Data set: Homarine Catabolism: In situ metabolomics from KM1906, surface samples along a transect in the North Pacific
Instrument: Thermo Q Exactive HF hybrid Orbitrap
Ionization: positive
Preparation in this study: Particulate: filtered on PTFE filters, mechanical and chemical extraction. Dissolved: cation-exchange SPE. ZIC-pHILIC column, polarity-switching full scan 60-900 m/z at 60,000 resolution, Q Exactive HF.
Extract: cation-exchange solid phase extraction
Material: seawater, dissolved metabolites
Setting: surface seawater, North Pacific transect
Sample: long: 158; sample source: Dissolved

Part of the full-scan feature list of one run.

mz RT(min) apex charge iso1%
198.185 10.97 2.0e4 - -
288.290 10.97 1.5e4 - -
213.074 10.98 3.2e4 - -
284.295 10.98 2.2e4 - -
98.061 10.98 1.8e4 - -
191.111 10.98 1.8e4 - -
109.065 10.98 1.7e4 - -
134.100 11.00 5.2e4 - -
212.040 11.00 3.5e4 - -
332.985 11.00 2.9e4 - -
254.101 11.00 2.4e4 - -
227.201 11.00 1.6e4 - -
158.077 11.01 8.3e4 - -
352.909 11.01 3.8e4 - -
225.087 11.01 2.1e4 - -
243.002 11.01 2.0e4 - -
422.870 11.01 1.9e4 - -
420.332 11.01 1.9e4 - -
213.160 11.01 1.8e4 - -
368.098 11.01 1.8e4 - -
125.082 11.03 1.8e4 - -
102.067 11.03 1.8e4 - -
100.040 11.03 1.7e4 - -
194.997 11.03 1.6e4 - -
329.280 11.03 1.6e4 - -
335.978 11.05 4.7e4 - -
84.058 11.05 2.8e4 - -
630.848 11.05 2.3e4 - -
142.948 11.05 1.6e4 - -
248.164 11.05 1.5e4 - -
218.045 11.06 3.7e4 - -
680.481 11.06 1.6e4 - -
274.932 11.08 2.5e4 - -
574.853 11.08 2.3e4 - -
251.985 11.08 1.7e4 - -
227.478 11.08 1.7e4 - -
129.066 11.09 2.4e4 - -
159.077 11.09 1.7e4 - -
72.045 11.09 1.6e4 - -
171.102 11.09 1.6e4 - -
416.847 11.14 5.0e4 - -
151.062 11.14 4.4e4 - -
216.095 11.14 4.1e4 - -
116.082 11.14 1.6e4 - -
284.295 11.14 1.5e4 - -
552.871 11.15 3.8e4 1 29
106.052 11.15 1.7e4 - -
202.180 11.15 1.5e4 - -
652.831 11.15 1.5e4 - -
139.027 11.17 5.8e4 - -
360.852 11.17 2.1e4 - -
291.069 11.17 1.6e4 - -
238.986 11.20 3.0e4 - -
480.862 11.20 1.8e4 - -
105.043 11.22 8.1e4 - -
478.865 11.22 7.3e4 - -
280.900 11.22 3.6e4 - -
216.097 11.22 2.4e4 - -
209.048 11.22 2.0e4 - -
374.853 11.22 1.8e4 - -
413.872 11.22 1.7e4 - -
153.127 11.22 1.6e4 - -
460.854 11.22 1.6e4 - -
106.066 11.22 1.5e4 - -
210.998 11.23 6.0e4 - -
357.880 11.23 3.0e4 - -
97.051 11.23 1.7e4 - -
219.936 11.23 1.5e4 - -
249.961 11.23 1.5e4 - -
438.829 11.25 3.4e4 - -
194.045 11.25 3.3e4 - -
381.893 11.25 1.7e4 - -
479.864 11.26 2.5e4 - -
318.896 11.26 2.2e4 - -
240.086 11.26 1.8e4 - -
452.881 11.26 1.6e4 - -
210.930 11.26 1.6e4 - -
294.877 11.28 2.0e4 - -
417.847 11.28 1.9e4 - -
322.867 11.28 1.6e4 - -
86.097 11.28 1.6e4 - -
256.165 11.28 1.5e4 - -
232.979 11.28 1.5e4 - -
60.058 11.30 6.1e4 - -
354.939 11.30 2.9e4 - -
140.021 11.30 2.8e4 - -
380.859 11.30 1.6e4 - -
212.033 11.31 1.8e4 - -
151.097 11.31 1.6e4 - -
153.077 11.33 2.0e4 - -
124.041 11.33 1.7e4 - -
278.995 11.34 3.2e4 - -
299.943 11.34 1.8e4 - -
106.053 11.34 1.7e4 - -
476.891 11.36 1.8e4 - -
99.067 11.36 1.8e4 - -
547.916 11.36 1.7e4 - -
130.050 11.39 3.4e4 - -
161.009 11.39 2.9e4 - -
125.096 11.39 1.9e4 - -
130.065 11.39 1.7e4 - -
109.076 11.39 1.7e4 - -
369.135 11.39 1.6e4 - -
215.164 11.39 1.5e4 - -
146.092 11.40 7.7e4 - -
204.087 11.40 1.7e4 - -
188.128 11.40 1.6e4 - -
343.154 11.40 1.6e4 - -
431.883 11.40 1.5e4 - -
147.076 11.42 5.1e4 - -
155.043 11.42 2.7e4 - -
384.358 11.42 1.6e4 - -
122.060 11.42 1.6e4 - -
216.159 11.42 1.6e4 - -
206.102 11.44 3.5e4 - -
117.103 11.44 1.6e4 - -
174.113 11.44 1.5e4 - -
416.051 11.45 2.7e4 - -
187.126 11.45 2.4e4 - -
133.061 11.45 1.9e4 - -
128.107 11.45 1.9e4 - -
246.109 11.45 1.8e4 - -
311.124 11.45 1.6e4 - -
530.992 11.48 5.6e4 - -
172.097 11.48 2.0e4 - -
139.050 11.48 1.9e4 - -
189.087 11.48 1.7e4 - -
125.082 11.48 1.6e4 - -
454.017 11.50 6.3e4 - -
191.111 11.50 2.4e4 - -
360.324 11.50 1.9e4 - -
120.066 11.50 1.8e4 - -
564.985 11.50 1.7e4 - -
727.086 11.53 4.3e4 - -
749.068 11.53 2.3e4 - -
412.993 11.53 2.2e4 - -
430.036 11.53 1.9e4 - -
230.085 11.53 1.6e4 - -
419.001 11.54 7.6e4 - -
509.010 11.54 6.4e4 1 36
705.104 11.54 4.3e4 - -
570.985 11.54 3.3e4 - -
556.989 11.54 3.3e4 - -
648.962 11.54 2.8e4 - -
496.979 11.54 2.7e4 - -
765.071 11.54 2.4e4 - -
473.056 11.54 2.2e4 - -
160.023 11.54 2.0e4 - -
227.477 11.54 1.9e4 - -
415.017 11.54 1.9e4 - -
564.144 11.54 1.7e4 - -
124.051 11.54 1.5e4 - -
374.040 11.56 4.1e4 - -
634.966 11.56 3.6e4 - -
712.943 11.56 2.0e4 - -
185.117 11.56 1.7e4 - -
612.984 11.56 1.6e4 - -
60.058 11.58 6.2e4 - -
103.051 11.58 3.8e4 - -
288.290 11.58 1.6e4 - -
117.066 11.59 3.6e4 - -
101.116 11.59 2.5e4 - -
656.948 11.59 2.3e4 - -
83.086 11.59 2.2e4 - -
136.062 11.59 1.6e4 - -
203.103 11.61 1.5e4 - -
90.055 11.62 8.5e4 - -
475.999 11.62 2.0e4 - -
155.118 11.62 1.7e4 - -
140.143 11.62 1.6e4 - -
95.019 11.62 1.5e4 - -
127.112 11.62 1.5e4 - -
391.012 11.64 2.3e4 - -
309.108 11.64 1.7e4 - -
124.041 11.65 2.5e4 - -
295.972 11.65 1.5e4 - -
195.088 11.65 1.5e4 - -
299.943 11.67 1.7e4 - -
215.961 11.67 1.7e4 - -
109.065 11.67 1.6e4 - -
103.062 11.69 5.3e4 - -
366.109 11.69 2.4e4 - -
153.077 11.69 1.8e4 - -
202.144 11.70 1.6e4 - -
183.040 11.72 1.5e4 - -
477.869 11.73 2.4e4 - -
473.897 11.73 2.2e4 - -
115.087 11.73 2.0e4 - -
417.847 11.73 1.7e4 - -
143.011 11.73 1.7e4 - -
211.097 11.73 1.7e4 - -
80.948 11.73 1.7e4 - -
115.050 11.73 1.6e4 - -
136.112 11.73 1.6e4 - -
294.972 11.75 6.5e4 - -
398.913 11.75 2.2e4 - -
171.102 11.75 1.9e4 - -
219.936 11.75 1.6e4 - -
353.936 11.75 1.6e4 - -
259.950 11.75 1.5e4 - -
